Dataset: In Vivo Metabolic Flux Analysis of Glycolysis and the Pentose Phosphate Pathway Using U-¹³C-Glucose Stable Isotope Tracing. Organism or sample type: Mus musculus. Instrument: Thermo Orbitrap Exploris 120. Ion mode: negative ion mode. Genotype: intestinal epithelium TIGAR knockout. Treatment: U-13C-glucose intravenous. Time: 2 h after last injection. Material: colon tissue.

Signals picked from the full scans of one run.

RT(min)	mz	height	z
0.44	121.0295	1.4e6	-
0.44	112.0517	8.0e5	-
0.44	300.2625	5.7e5	-
0.44	631.3446	4.6e5	-
0.44	325.1573	3.5e5	-
0.44	457.2108	2.6e5	-
0.44	654.3411	2.3e5	-
0.44	790.5603	1.7e6	-
0.44	138.0197	1.1e6	-
0.44	509.1976	7.6e5	-
0.44	464.2782	5.4e5	-
0.44	792.5695	4.6e5	-
0.44	708.4457	4.4e5	-
0.44	632.3571	4.2e5	-
0.44	334.2058	2.4e5	-
0.45	269.1313	1.5e6	1
0.45	296.2311	8.5e5	-
0.45	759.5657	2.7e5	-
0.45	249.1530	1.4e6	-
0.45	761.5814	9.9e5	1
0.45	197.1547	9.0e5	-
0.45	272.2311	9.0e5	-
0.45	396.2180	4.3e5	-
0.45	257.2122	3.8e5	-
0.45	453.3011	3.5e5	1
0.45	606.3413	2.9e5	-
0.45	694.4303	2.3e5	-
0.45	365.2691	2.3e5	-
0.46	630.3412	1.2e6	-
0.46	508.3044	6.9e5	-
0.46	255.1966	3.6e5	-
0.46	84.9906	3.1e5	-
0.46	185.1547	7.8e5	-
0.46	281.2124	7.0e5	-
0.46	233.1547	2.9e5	-
0.46	532.3046	2.9e5	-
0.46	229.1809	2.5e5	-
0.47	214.0986	1.3e6	-
0.47	187.0877	9.3e5	-
0.47	275.1436	6.3e5	-
